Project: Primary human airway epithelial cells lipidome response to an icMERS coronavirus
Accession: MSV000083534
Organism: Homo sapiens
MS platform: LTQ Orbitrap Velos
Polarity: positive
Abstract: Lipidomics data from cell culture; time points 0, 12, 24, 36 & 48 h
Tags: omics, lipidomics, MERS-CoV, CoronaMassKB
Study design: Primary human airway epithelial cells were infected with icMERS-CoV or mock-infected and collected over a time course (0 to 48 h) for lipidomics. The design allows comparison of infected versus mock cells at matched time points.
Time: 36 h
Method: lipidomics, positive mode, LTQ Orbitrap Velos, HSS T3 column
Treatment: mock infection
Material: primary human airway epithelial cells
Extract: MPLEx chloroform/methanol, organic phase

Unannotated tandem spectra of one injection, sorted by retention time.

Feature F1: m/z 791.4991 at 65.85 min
322.0193/22, 417.4952/13, 418.4680/58, 436.4931/100, 607.7088/30, 651.4752/8, 668.7423/8, 774.0907/9, 775.0382/19, 775.6943/27

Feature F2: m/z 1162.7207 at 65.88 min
554.5461/26, 576.4401/27, 602.3295/22, 604.5726/46, 610.6711/26, 630.5104/29, 676.9753/40, 1099.1532/37, 1119.1084/30, 1145.0181/100

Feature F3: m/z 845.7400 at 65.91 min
184.0272/69, 184.9990/16, 186.0572/5, 659.8394/13, 660.7056/100, 661.6693/2, 785.8634/2, 787.9043/2, 827.8331/35, 828.8436/2

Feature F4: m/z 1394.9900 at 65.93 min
574.5930/46, 819.5912/37, 821.6495/64, 822.6122/100, 845.5490/35, 846.5953/60, 847.6335/41, 848.6547/44, 849.6658/54, 1140.3959/34

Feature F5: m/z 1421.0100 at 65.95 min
827.6238/71, 828.7782/69, 845.5781/100, 846.5751/90, 847.5409/79, 849.5966/75, 853.6827/94, 854.6099/63, 871.6415/85, 872.6167/71

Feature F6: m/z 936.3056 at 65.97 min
207.0276/7, 237.0536/100, 311.0989/15, 355.0629/11, 371.1231/12, 385.1454/6, 429.1021/6, 445.1302/7, 459.2021/7, 607.2476/7

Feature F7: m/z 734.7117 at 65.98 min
184.0462/100, 437.4245/12, 463.4219/12, 519.4995/13, 658.7057/41, 676.7389/58, 699.7344/11, 715.9263/13, 716.8730/41, 717.7731/28

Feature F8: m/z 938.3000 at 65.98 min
149.0446/2, 163.0602/2, 221.0840/2, 223.0631/9, 225.0439/3, 237.0788/100, 238.0795/24, 239.0756/18, 299.0623/2, 311.0980/3

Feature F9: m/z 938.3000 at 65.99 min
207.0742/9, 237.0406/100, 238.0512/33, 238.9890/28, 311.0966/22, 312.1185/8, 371.0770/11, 609.2688/9, 919.9259/10, 921.0208/9

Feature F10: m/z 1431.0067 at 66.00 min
723.6415/35, 828.5343/56, 843.7609/43, 844.5311/100, 853.4209/80, 857.6426/75, 1109.0708/29, 1164.1318/28, 1412.6284/82, 1413.4700/66

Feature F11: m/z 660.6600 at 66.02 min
264.2685/81, 265.2718/100, 266.2750/32, 282.2793/18, 283.2823/25, 292.2998/35, 293.3030/52, 294.3065/20, 311.3135/11, 642.6463/15

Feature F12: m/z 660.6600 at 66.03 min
264.2751/22, 265.2475/26, 266.2443/8, 292.3003/11, 293.2950/16, 294.2767/6, 629.7250/6, 630.7395/16, 641.8084/37, 642.7224/100

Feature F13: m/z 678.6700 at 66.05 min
537.6207/2, 618.8560/3, 620.6746/5, 622.4623/3, 642.6785/2, 643.7734/2, 646.7985/2, 659.9440/6, 660.7532/100, 661.6694/19

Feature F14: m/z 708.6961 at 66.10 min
439.5164/16, 467.4950/8, 482.5607/23, 632.6873/26, 650.7833/56, 651.6379/9, 652.6653/9, 689.7404/8, 690.7699/100, 691.7666/16

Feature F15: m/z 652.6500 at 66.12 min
370.3594/7, 396.4511/5, 589.7027/6, 606.6971/5, 616.7289/3, 617.8018/2, 620.8023/4, 633.8301/6, 634.7260/100, 635.6239/13

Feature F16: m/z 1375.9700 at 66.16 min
673.3574/47, 764.6084/41, 803.7787/37, 921.7203/32, 1053.9583/32, 1148.2639/24, 1214.0861/49, 1300.3982/34, 1350.7047/57, 1358.0768/100

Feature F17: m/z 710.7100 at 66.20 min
482.5627/8, 483.6713/9, 634.7864/9, 652.7782/30, 653.7920/20, 654.6536/100, 675.7814/9, 691.8799/34, 692.8043/65, 693.6824/21

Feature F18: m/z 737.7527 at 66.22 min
650.7821/11, 674.8092/7, 677.8657/18, 679.8479/23, 681.6547/32, 701.8647/12, 702.6880/100, 719.7557/100, 720.7054/47, 721.5637/8

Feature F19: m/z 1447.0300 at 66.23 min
198.9738/17, 278.9405/100, 296.9507/65, 575.5015/56, 576.5049/47, 717.4384/9, 853.4355/17, 854.4421/18, 871.4471/29, 872.4529/36

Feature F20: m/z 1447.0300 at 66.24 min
575.6493/17, 576.7184/15, 843.4579/9, 844.5365/9, 853.5620/56, 854.5710/63, 871.5648/94, 872.5912/100, 873.5477/10, 900.6703/10

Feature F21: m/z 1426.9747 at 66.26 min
575.7253/15, 576.5848/25, 577.5658/39, 578.6398/24, 824.5682/14, 850.6134/57, 851.5978/100, 852.5763/92, 853.5724/39, 879.6576/18

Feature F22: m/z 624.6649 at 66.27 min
300.3725/15, 396.4860/8, 480.6513/7, 508.7588/10, 522.7047/12, 536.6690/13, 550.7530/10, 605.8800/7, 606.7931/100, 607.7107/8

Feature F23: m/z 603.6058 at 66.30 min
247.2095/8, 252.2650/12, 265.2370/33, 321.2625/10, 393.3823/8, 407.3710/8, 421.4210/9, 463.5076/9, 585.6257/61, 603.6064/100

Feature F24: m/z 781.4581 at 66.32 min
340.0591/16, 389.4722/43, 390.3314/3, 391.3029/3, 407.4323/100, 408.1849/2, 746.8206/2, 763.1113/3, 764.0016/16, 764.6550/20

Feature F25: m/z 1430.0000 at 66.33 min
575.8339/41, 852.8522/50, 853.6077/100, 854.8070/85, 862.2634/37, 969.2671/38, 1309.2341/37, 1368.6676/39, 1386.2847/36, 1412.6365/93

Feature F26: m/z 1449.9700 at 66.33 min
573.5802/5, 575.5589/32, 601.5669/34, 603.5950/6, 847.5436/19, 848.6936/5, 849.5669/86, 875.5305/100, 877.6476/20, 903.7118/6

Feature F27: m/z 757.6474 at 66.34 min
184.0303/13, 391.3874/20, 392.4574/13, 393.3114/15, 505.2982/16, 698.6117/13, 699.7008/49, 738.9375/21, 739.7903/100, 740.7581/16

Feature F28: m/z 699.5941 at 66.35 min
269.2520/6, 357.3148/54, 358.3282/28, 364.3696/4, 375.3513/16, 376.3295/9, 429.3497/100, 430.3475/64, 681.6674/40, 682.6774/61

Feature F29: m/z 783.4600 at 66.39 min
340.0920/11, 342.0468/22, 389.4320/49, 390.4718/27, 391.4775/32, 407.4829/92, 409.4650/100, 723.5677/9, 764.9048/12, 766.3704/67

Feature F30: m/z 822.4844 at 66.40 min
548.5852/100, 642.8170/81, 644.8616/26, 660.9071/29, 681.8330/30, 766.7969/25, 779.9099/34, 804.1868/48, 804.8998/78, 805.7542/23

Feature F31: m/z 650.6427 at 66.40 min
300.2976/5, 328.4022/1, 380.4201/1, 590.6306/2, 592.7065/1, 614.7147/3, 615.8100/2, 618.7673/3, 632.7677/100, 633.6995/12

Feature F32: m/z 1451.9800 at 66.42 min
575.6134/27, 576.6104/32, 601.5967/27, 602.6218/32, 849.6130/71, 850.6039/94, 851.5861/44, 875.6218/60, 876.6227/100, 877.6086/63

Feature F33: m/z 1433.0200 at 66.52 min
829.6230/30, 832.5902/45, 858.6464/95, 871.4462/41, 872.7638/80, 1154.3995/27, 1185.2377/33, 1186.5699/36, 1414.3763/50, 1415.1987/100

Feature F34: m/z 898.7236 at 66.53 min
184.0041/100, 615.6401/5, 616.6769/4, 634.5515/8, 713.7534/24, 838.6617/6, 840.8192/5, 879.9634/10, 880.9368/23, 881.8035/7

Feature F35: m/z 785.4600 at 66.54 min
95.0857/2, 106.8795/2, 109.1011/3, 110.0406/2, 184.0730/100, 185.0765/12, 194.1633/2, 230.8846/2, 312.3385/2, 364.2079/2

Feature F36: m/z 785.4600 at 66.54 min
184.0942/81, 342.0577/18, 390.4177/27, 392.3914/17, 408.4715/55, 409.4459/100, 410.4612/20, 767.0829/49, 767.9534/71, 768.6038/57

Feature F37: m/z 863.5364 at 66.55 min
550.5785/14, 589.5531/35, 592.6529/19, 683.8407/12, 803.8578/14, 804.7667/100, 805.8538/23, 844.9915/30, 845.7981/55, 846.6232/22

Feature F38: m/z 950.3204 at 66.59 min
149.0449/15, 209.0114/5, 221.0842/26, 223.0634/51, 225.0428/57, 239.0947/16, 251.0949/100, 281.0511/11, 299.0617/17, 355.0697/7

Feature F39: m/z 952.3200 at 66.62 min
149.0449/23, 221.0841/30, 223.0636/70, 224.0639/17, 225.0431/100, 226.0428/23, 227.0374/15, 251.0949/59, 252.0950/15, 299.0617/17

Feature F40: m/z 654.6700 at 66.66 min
266.2841/6, 267.2874/9, 284.2946/14, 285.2982/20, 286.3015/6, 292.2997/25, 303.3087/5, 369.3923/5, 618.6467/4, 636.6558/100

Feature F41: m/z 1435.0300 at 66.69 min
575.5575/50, 576.7022/90, 832.7183/69, 833.7855/62, 834.6483/100, 859.8735/77, 871.6296/91, 872.6376/56, 885.4893/52, 1417.2886/87

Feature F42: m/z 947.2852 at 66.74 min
823.2064/21, 859.7670/16, 887.1224/41, 887.8857/32, 888.8666/38, 901.3300/16, 912.0050/32, 928.9806/100, 929.9628/76, 936.9845/33

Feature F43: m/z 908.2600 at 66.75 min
149.0448/83, 221.0839/85, 225.0428/62, 239.0945/47, 299.0614/63, 355.0698/100, 356.0703/49, 357.0673/62, 359.0285/88, 361.0257/50

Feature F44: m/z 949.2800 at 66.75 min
678.5559/14, 730.8499/19, 862.1835/15, 872.8551/25, 889.2517/44, 905.0614/18, 913.8693/18, 914.5330/19, 930.9326/76, 931.9453/100

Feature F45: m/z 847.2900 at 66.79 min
183.9899/20, 207.0728/35, 221.0301/100, 222.0399/39, 281.0331/37, 295.0470/94, 296.0303/63, 369.0957/100, 370.1139/86, 830.1541/64

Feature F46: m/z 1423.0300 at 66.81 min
573.6260/18, 574.6027/16, 575.6519/45, 821.6532/29, 847.7068/27, 848.5553/50, 849.5757/100, 850.5326/38, 875.6836/16, 876.7393/26

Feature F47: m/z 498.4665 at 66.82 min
240.2689/1, 268.3000/1, 269.3030/1, 297.3346/1, 479.5379/1, 498.4661/100

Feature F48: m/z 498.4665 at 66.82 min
479.7870/89, 480.5503/100, 481.4385/64

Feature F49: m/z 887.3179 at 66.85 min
184.0726/22, 587.7722/15, 702.8212/19, 799.7690/17, 826.8698/18, 827.8540/25, 851.9067/13, 868.9392/77, 870.0023/100, 870.9742/24

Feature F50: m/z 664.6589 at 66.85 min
551.5891/3, 552.4434/9, 604.8051/4, 607.5197/10, 608.4738/87, 609.5101/2, 628.8170/2, 629.6680/16, 646.7413/100, 647.8173/15

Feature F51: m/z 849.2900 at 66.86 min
149.0449/73, 221.0842/100, 222.0844/42, 223.0808/29, 225.0429/80, 226.0429/35, 227.0393/29, 239.0947/51, 274.9694/51, 299.0615/31

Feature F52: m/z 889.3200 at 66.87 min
576.5778/27, 589.5951/51, 590.5886/28, 592.7220/23, 616.7717/20, 802.6173/22, 831.7593/36, 870.8629/97, 871.9115/100, 872.9341/53

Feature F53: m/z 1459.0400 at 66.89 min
853.7346/100, 871.4495/65, 881.7906/37, 884.5958/46, 885.7109/86, 1399.0365/59, 1423.2677/36, 1440.6539/46, 1441.3289/49, 1442.0146/37

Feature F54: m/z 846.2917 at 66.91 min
149.0447/60, 167.0553/16, 184.0730/89, 221.0839/100, 225.0425/83, 239.0944/55, 281.0509/30, 295.1027/31, 299.0614/46, 355.0685/12

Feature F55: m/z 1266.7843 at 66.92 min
655.5974/34, 681.5541/31, 682.6352/32, 707.7207/40, 711.7117/23, 1106.9216/80, 1163.1044/23, 1208.3203/44, 1249.5681/24, 1250.2819/100

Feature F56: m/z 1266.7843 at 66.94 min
606.7162/45, 607.6376/25, 636.5629/16, 661.7145/20, 664.7094/23, 682.5557/25, 716.5652/16, 1105.9899/100, 1138.1205/14, 1248.8850/57

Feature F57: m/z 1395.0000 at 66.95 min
574.6005/26, 801.5370/15, 810.6014/11, 821.4921/15, 822.6052/13, 847.5881/36, 1323.3184/16, 1351.6305/12, 1377.1699/100, 1378.1161/19

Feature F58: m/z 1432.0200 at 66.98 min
576.6163/41, 604.7992/48, 605.8385/41, 829.4912/43, 1084.9316/37, 1260.1925/45, 1326.8033/37, 1388.4406/30, 1414.3712/100, 1432.0298/82

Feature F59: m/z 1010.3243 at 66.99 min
237.0428/100, 311.1224/21, 355.0571/8, 371.0884/11, 429.1592/10, 445.1380/8, 459.2375/7, 603.6547/6, 992.0322/10, 993.0477/7

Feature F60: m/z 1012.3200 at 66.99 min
106.8797/3, 150.1450/3, 184.0724/9, 223.0619/4, 237.0789/100, 238.0795/20, 239.0758/15, 311.0968/3, 479.7681/3, 957.9980/3

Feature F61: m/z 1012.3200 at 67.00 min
237.1372/100, 238.0322/29, 239.0783/24, 311.1742/11, 312.2403/11, 355.2092/11, 408.4592/10, 604.5899/17, 994.0057/19, 995.0134/19

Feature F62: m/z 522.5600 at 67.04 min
504.6697/100

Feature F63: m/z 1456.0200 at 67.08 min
604.6672/32, 605.6239/36, 850.5779/61, 851.6123/90, 852.6302/91, 853.6123/39, 878.6847/61, 879.6414/100, 880.6173/89, 881.5895/41

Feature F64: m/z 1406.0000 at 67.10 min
795.5657/20, 829.5288/17, 831.7083/23, 1131.7445/18, 1238.9017/17, 1240.6860/23, 1346.4799/21, 1371.1934/18, 1387.7646/62, 1388.5179/100

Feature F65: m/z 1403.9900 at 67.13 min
801.6663/52, 817.7084/30, 827.9259/30, 854.9255/40, 981.9172/30, 1064.1239/30, 1163.7330/40, 1322.1801/32, 1385.5619/100, 1386.3888/63

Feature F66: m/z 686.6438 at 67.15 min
387.4287/55, 429.1287/18, 430.1744/20, 431.1599/44, 523.5936/18, 628.6081/15, 651.7301/57, 667.9180/17, 668.8004/100, 669.7311/78

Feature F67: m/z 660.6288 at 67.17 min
264.2857/6, 572.6854/5, 586.7239/10, 600.7059/7, 602.6138/15, 624.8673/10, 630.8747/6, 641.8245/14, 642.7641/100, 643.6952/16

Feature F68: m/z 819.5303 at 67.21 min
184.0591/3, 305.3210/3, 321.9752/16, 445.4940/61, 463.5043/100, 633.6328/3, 634.6831/16, 800.8597/10, 801.9995/21, 802.6865/15

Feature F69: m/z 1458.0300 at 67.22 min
851.5775/63, 852.6351/52, 853.7211/100, 871.6375/57, 880.5708/59, 881.5630/94, 882.5946/49, 883.6171/63, 1439.5099/71, 1440.5199/81

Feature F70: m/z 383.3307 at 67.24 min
157.0535/12, 163.1189/8, 229.2779/5, 247.2993/14, 253.1978/9, 257.1722/6, 323.2242/9, 327.0787/10, 365.3607/100, 366.2988/10

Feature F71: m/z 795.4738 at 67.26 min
340.0377/14, 403.4761/41, 421.4436/100, 538.5533/9, 539.6761/7, 669.6810/6, 735.6995/6, 739.7500/33, 777.3031/28, 778.2196/68

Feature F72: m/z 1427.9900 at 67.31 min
577.6343/41, 824.6045/49, 825.6134/35, 849.6135/46, 850.6510/100, 851.6229/94, 852.6498/77, 853.6902/54, 878.6766/50, 879.6794/43

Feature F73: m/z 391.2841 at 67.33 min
71.0957/14, 113.0938/40, 149.0174/98, 166.9857/24, 261.0158/23, 279.1748/100, 279.9578/2, 333.3052/2, 373.2559/11, 374.2357/2

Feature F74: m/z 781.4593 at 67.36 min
340.0866/14, 390.2891/8, 391.3460/6, 407.4416/100, 721.4860/9, 722.6058/7, 746.7443/7, 762.7838/10, 763.8931/29, 764.6001/25

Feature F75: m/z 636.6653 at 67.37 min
95.0857/15, 97.1013/19, 268.2998/100, 286.3102/13, 296.2946/41, 308.3310/12, 352.3577/72, 368.3885/32, 618.6550/83, 636.6589/54

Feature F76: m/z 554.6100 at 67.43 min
283.3197/1, 296.3318/29, 297.3351/39, 298.3385/6, 300.3265/3, 301.3300/5, 535.6015/17, 536.6054/7, 554.6147/100

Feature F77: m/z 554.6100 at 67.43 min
535.9066/100, 536.8519/5

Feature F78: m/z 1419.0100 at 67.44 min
391.7091/44, 547.5741/43, 575.9270/41, 816.9036/62, 824.5564/41, 842.7352/44, 1359.5676/45, 1373.3293/40, 1401.2192/100, 1412.9968/83

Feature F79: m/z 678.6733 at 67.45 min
323.3973/3, 379.4617/2, 618.4673/3, 620.7404/2, 642.7764/3, 643.8685/2, 660.0178/5, 660.8453/100, 661.7857/19

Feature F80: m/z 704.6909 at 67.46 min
184.0156/13, 364.2775/4, 365.2827/6, 366.2778/3, 392.4169/3, 563.5990/4, 579.3911/4, 668.7600/2, 686.7232/100, 687.7349/9

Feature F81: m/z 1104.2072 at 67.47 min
504.4291/1, 552.7029/100, 554.0011/1, 684.0973/2, 883.9497/2, 1059.9862/1, 1079.3788/1

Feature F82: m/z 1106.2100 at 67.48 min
296.3315/4, 297.3346/2, 535.6001/2, 552.6069/48, 553.6106/100, 554.6140/46

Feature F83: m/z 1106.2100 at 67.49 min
552.7162/50, 553.6919/100, 554.6539/48, 555.4516/3

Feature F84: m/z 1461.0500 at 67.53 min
575.6934/37, 576.6580/32, 850.6969/34, 858.8971/42, 868.6581/28, 885.7239/100, 886.7427/78, 1442.6628/33, 1443.4730/81, 1444.4486/31

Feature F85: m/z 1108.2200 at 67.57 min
296.3311/3, 297.3349/4, 298.3383/2, 536.6006/1, 552.6068/16, 553.6105/68, 554.6140/100, 555.6173/66, 556.6201/17

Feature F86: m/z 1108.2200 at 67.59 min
552.8016/18, 553.7621/68, 554.7207/100, 555.6948/68, 556.6742/18

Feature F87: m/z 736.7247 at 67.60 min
184.0033/10, 463.4910/10, 467.4695/100, 491.4357/12, 493.4598/51, 495.4881/33, 521.5024/26, 701.6530/73, 718.7570/44, 719.7394/51

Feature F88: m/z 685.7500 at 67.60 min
132.1382/19, 133.1415/7, 296.3311/2, 297.3349/3, 359.0291/2, 360.0288/2, 536.6071/2, 552.6060/6, 553.6100/42, 554.6137/100

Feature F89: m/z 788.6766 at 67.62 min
184.0257/12, 517.5016/7, 519.5079/12, 545.5237/6, 547.5543/9, 552.6823/100, 573.5405/9, 603.5995/7, 770.9054/5, 771.7676/10

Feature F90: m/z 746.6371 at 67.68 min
184.0713/19, 552.7420/100, 553.6049/3, 604.6830/2, 605.6648/69, 606.5658/2, 686.7710/3, 728.0283/4, 728.8512/16, 729.8221/4

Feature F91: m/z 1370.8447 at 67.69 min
575.5673/42, 739.5165/33, 795.9207/67, 796.6454/72, 810.0150/52, 821.4817/33, 849.7089/44, 1335.1429/38, 1352.4174/100, 1353.2421/67

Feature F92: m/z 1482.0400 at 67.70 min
95.0856/6, 256.9583/10, 265.2516/6, 266.2571/5, 274.9691/100, 275.9727/8, 276.9737/7, 603.5338/31, 604.5369/41, 605.5406/22

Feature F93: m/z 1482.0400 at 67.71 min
603.6282/30, 604.6299/35, 605.6173/16, 860.5931/5, 876.9137/5, 877.6273/56, 878.6216/100, 879.5903/65, 880.5850/4, 906.7034/4

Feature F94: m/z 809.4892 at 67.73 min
340.0405/14, 416.8831/2, 417.5082/44, 418.1698/2, 434.3812/3, 435.5142/100, 436.4627/2, 750.6505/5, 790.8011/2, 792.3773/27

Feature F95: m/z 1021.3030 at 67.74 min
468.5604/60, 552.8297/100, 553.7180/51, 585.7473/29, 613.6824/67, 630.6465/68, 631.5588/30, 658.8132/26, 1002.8762/81, 1004.1400/68

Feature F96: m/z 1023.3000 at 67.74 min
462.4492/51, 561.7635/63, 614.7366/40, 615.7857/32, 658.6952/32, 708.5302/34, 936.0275/36, 964.0739/49, 1004.9196/100, 1005.8944/32

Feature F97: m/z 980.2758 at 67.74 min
149.0448/72, 221.0840/77, 225.0426/60, 239.0945/42, 281.0509/61, 299.0615/100, 341.0176/49, 355.0695/85, 359.0283/91, 415.0361/40

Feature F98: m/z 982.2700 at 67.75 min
149.0449/100, 167.0553/29, 221.0840/64, 225.0427/63, 239.0946/31, 281.0512/42, 285.0095/44, 299.0618/73, 341.0177/27, 359.0286/47

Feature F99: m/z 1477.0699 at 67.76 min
601.5133/43, 603.6234/21, 873.6016/20, 874.5974/29, 875.5931/100, 876.6107/38, 877.6556/32, 900.6907/29, 901.6307/27, 903.6227/25

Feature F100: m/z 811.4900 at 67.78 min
340.0435/15, 342.0049/13, 417.4844/48, 418.4841/30, 419.4535/47, 435.4468/100, 436.4623/61, 437.4937/94, 793.6921/30, 794.5304/49
